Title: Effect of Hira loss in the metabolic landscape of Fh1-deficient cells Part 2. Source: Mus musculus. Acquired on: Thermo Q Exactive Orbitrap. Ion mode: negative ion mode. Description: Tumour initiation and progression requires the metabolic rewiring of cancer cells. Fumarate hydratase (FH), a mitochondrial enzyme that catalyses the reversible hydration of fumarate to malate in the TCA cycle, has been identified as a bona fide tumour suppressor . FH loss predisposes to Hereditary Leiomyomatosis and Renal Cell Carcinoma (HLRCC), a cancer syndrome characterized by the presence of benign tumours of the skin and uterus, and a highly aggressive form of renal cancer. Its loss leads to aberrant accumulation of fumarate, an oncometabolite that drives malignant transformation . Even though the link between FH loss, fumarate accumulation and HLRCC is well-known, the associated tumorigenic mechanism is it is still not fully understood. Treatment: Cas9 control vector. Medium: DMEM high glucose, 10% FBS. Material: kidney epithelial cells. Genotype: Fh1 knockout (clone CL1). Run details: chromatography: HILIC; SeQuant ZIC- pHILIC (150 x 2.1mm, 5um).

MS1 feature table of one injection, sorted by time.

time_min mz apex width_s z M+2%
2.67 248.080 5.9e5 5 - -
2.67 462.300 4.2e5 8 - -
2.67 152.072 2.7e5 9 - -
2.67 497.168 1.6e5 5 - -
2.67 450.299 1.0e5 5 - -
2.67 139.007 8.8e4 28 - -
2.69 171.066 1.2e6 6 - -
2.69 571.289 9.1e5 4 - -
2.69 498.263 7.9e5 5 1 -
2.69 554.311 7.7e5 6 - -
2.69 619.289 7.3e5 5 - -
2.69 450.263 7.2e5 5 - -
2.69 452.279 4.8e5 5 - -
2.69 223.109 4.1e5 5 - -
2.69 397.199 3.8e5 4 - -
2.69 260.129 3.6e5 13 - -
2.69 164.900 3.6e5 5 - -
2.69 227.093 3.5e5 8 - -
2.69 110.025 3.4e5 5 - -
2.69 155.071 1.8e5 11 - -
2.69 281.060 1.6e5 16 - -
2.69 409.237 1.5e5 8 - -
2.69 199.061 1.4e5 9 - -
2.69 187.097 1.3e5 10 - -
2.69 173.082 1.2e5 24 - -
2.69 163.040 1.2e5 8 - -
2.69 95.025 8.6e4 47 - -
2.71 226.109 1.1e6 8 - -
2.71 366.166 1.1e6 8 - -
2.71 404.189 1.0e6 11 1 -
2.71 138.086 9.2e5 4 - -
2.71 153.072 9.1e5 5 - -
2.71 187.109 8.6e5 4 - -
2.71 480.172 7.2e5 4 - -
2.71 240.104 7.0e5 4 - -
2.71 217.119 6.3e5 8 - -
2.71 131.071 6.1e5 4 - -
2.71 142.051 5.4e5 5 - -
2.71 720.899 5.4e5 4 - -
2.71 389.155 5.1e5 5 - -
2.71 172.098 4.9e5 4 - -
2.71 80.965 4.6e5 229 - -
2.71 231.135 4.5e5 4 - -
2.71 522.284 4.3e5 5 - -
2.71 136.071 4.3e5 4 - -
2.71 102.019 4.1e5 6 - -
2.71 125.036 3.9e5 5 - -
2.71 224.093 3.9e5 5 - -
2.71 564.137 3.9e5 5 - -
2.71 252.088 3.9e5 4 - -
2.71 113.061 3.8e5 5 - -
2.71 201.077 3.7e5 5 - -
2.71 199.098 3.5e5 5 - -
2.71 145.051 3.5e5 6 - -
2.71 467.279 3.3e5 5 - -
2.71 170.082 3.1e5 9 - -
2.71 221.093 3.1e5 9 - -
2.71 181.070 3.0e5 6 - -
2.71 173.046 2.6e5 8 - -
2.71 127.040 1.9e5 11 - -
2.71 158.082 1.6e5 6 - -
2.71 141.056 1.4e5 20 - -
2.71 185.118 1.4e5 14 - -
2.71 180.067 1.4e5 10 - -
2.71 187.061 1.4e5 18 - -
2.71 185.046 1.2e5 19 - -
2.71 122.025 1.2e5 125 - -
2.71 111.045 1.2e5 22 - -
2.71 79.956 1.0e5 14 - -
2.73 448.365 5.5e5 5 - -
2.73 103.040 4.6e5 9 - -
2.73 156.067 4.4e5 8 - -
2.73 258.146 4.1e5 8 - -
2.73 191.083 3.1e5 6 - -
2.73 106.041 2.5e5 6 - -
2.73 137.036 2.5e5 8 - -
2.73 159.066 2.2e5 23 - -
2.73 454.318 2.1e5 9 - -
2.73 123.902 2.0e5 18 - -
2.73 143.035 1.9e5 8 - -
2.73 243.087 1.7e5 8 - -
2.73 99.009 1.5e5 16 - -
2.73 196.098 1.4e5 8 - -
2.73 136.040 1.4e5 11 - -
2.75 192.034 1.2e6 8 - -
2.75 150.056 6.5e5 9 - -
2.75 162.023 5.4e5 5 - -
2.75 254.698 5.4e5 8 - -
2.75 201.088 4.1e5 5 - -
2.75 114.056 1.3e5 20 - -
2.75 316.140 1.1e5 9 - -
2.75 219.088 8.8e4 5 - -
2.77 217.083 4.0e5 14 - -
2.77 297.109 3.2e5 5 - -
2.77 136.991 2.0e5 14 - -
2.77 406.199 1.9e5 5 - -
2.77 183.103 9.4e4 15 - -
2.79 312.125 2.1e5 9 - -
2.79 372.126 8.9e4 6 - -
2.82 204.067 2.5e5 9 - -
2.82 426.287 2.1e5 20 - -
2.82 334.107 1.5e5 9 - -
2.84 94.981 8.6e5 5 - -
2.86 255.089 1.5e5 14 - -
2.86 219.184 1.1e5 39 - -
2.86 255.032 1.0e5 6 - -
2.88 160.062 5.8e5 9 1 -
2.90 402.193 6.4e5 18 1 -
2.90 252.088 5.4e5 10 1 -
2.90 236.060 2.3e5 9 - -
2.90 379.173 1.1e5 5 - -
2.92 218.123 1.1e5 13 - -
2.92 128.030 1.0e5 15 - -
2.94 456.236 6.3e5 15 1 -
2.94 146.082 4.2e5 11 - -
2.94 300.028 3.5e5 15 1 -
2.94 398.146 1.3e5 9 - -
2.94 318.029 8.9e4 13 - -
2.94 99.082 8.7e4 20 - -
2.96 429.192 7.0e5 13 1 -
2.96 107.050 4.3e5 14 - -
2.96 254.080 1.5e5 14 - -
2.96 85.004 9.8e4 8 - -
2.98 111.020 7.3e5 6 - -
2.98 90.028 6.6e5 15 - -
2.98 459.197 5.8e5 9 1 -
2.98 369.128 2.5e5 18 - -
2.98 219.101 2.0e5 11 - -
2.98 445.200 2.0e5 10 - -
2.98 316.080 2.0e5 11 - -
2.98 109.041 1.5e5 5 - -
2.98 670.285 1.3e5 8 - -
2.98 262.067 1.1e5 14 - -
3.00 240.085 4.3e5 14 - -
3.00 218.095 2.5e5 10 - -
3.00 223.119 1.3e5 9 - -
3.00 580.216 9.8e4 13 - -
3.00 189.034 8.7e4 14 - -
3.02 84.009 3.9e5 98 - -
3.02 298.030 3.8e5 15 - -
3.02 159.030 1.6e5 10 - -
3.02 218.139 1.1e5 13 - -
3.02 640.280 1.0e5 10 - -
3.02 182.013 9.1e4 10 - -
3.02 322.077 8.8e4 13 - -
3.05 88.041 3.2e5 18 - -
3.05 277.018 2.3e5 8 - -
3.05 451.174 1.1e5 14 - -
3.05 155.002 1.1e5 11 - -
3.07 130.051 7.4e5 13 1 -
3.07 363.141 1.7e5 8 - -
3.07 175.061 1.4e5 8 - -
3.07 204.088 1.3e5 13 - -
3.09 103.999 5.8e5 29 - -
3.11 110.976 2.8e5 10 - -
3.11 144.030 2.7e5 14 - -
3.11 180.042 1.3e5 9 - -
3.11 128.031 1.1e5 25 - -
3.11 180.034 9.4e4 15 - -
3.13 94.981 9.7e5 19 - -
3.15 409.183 1.3e5 13 - -
3.15 219.186 1.1e5 39 - -
3.17 102.056 3.2e5 54 - -
3.17 196.073 1.7e5 11 - -
3.19 87.009 8.9e5 10 - -
3.19 144.067 1.6e5 16 - -
3.19 148.007 1.4e5 13 - -
3.19 221.150 9.5e4 34 - -
3.21 150.017 3.3e5 33 - -
3.21 219.164 1.1e5 16 - -
3.21 244.130 9.5e4 21 - -
3.23 130.087 6.8e5 14 - -
3.23 187.072 1.5e5 21 - -
3.23 203.104 1.5e5 19 - -
3.26 216.088 1.9e5 16 - -
3.30 337.162 2.7e5 15 1 -
3.30 190.010 1.2e5 29 - -
3.30 366.167 1.0e5 15 - -
3.32 130.087 8.9e5 5 - -
3.32 173.045 2.0e5 13 - -
3.32 250.037 1.3e5 38 - -
3.32 241.217 1.1e5 41 - -
3.34 94.030 1.1e5 29 - -
3.36 208.119 4.5e5 14 - -
3.36 82.954 4.4e5 10 - -
3.36 84.951 1.5e5 9 - -
3.38 73.030 8.6e5 31 - -
3.38 196.029 1.1e5 10 - -
3.40 206.047 2.2e5 35 - -
3.40 89.002 1.9e5 6 - -
3.40 199.072 1.4e5 10 - -
3.42 219.165 1.2e5 45 - -
3.42 286.138 8.8e4 11 - -
3.44 74.025 1.3e5 23 - -
3.46 87.009 7.5e5 31 - -
3.46 317.079 2.5e5 30 - -
3.49 355.099 1.1e5 19 - -
3.49 115.021 1.1e5 10 - -
3.51 377.143 2.0e5 49 - -
3.53 279.060 3.2e5 30 - -
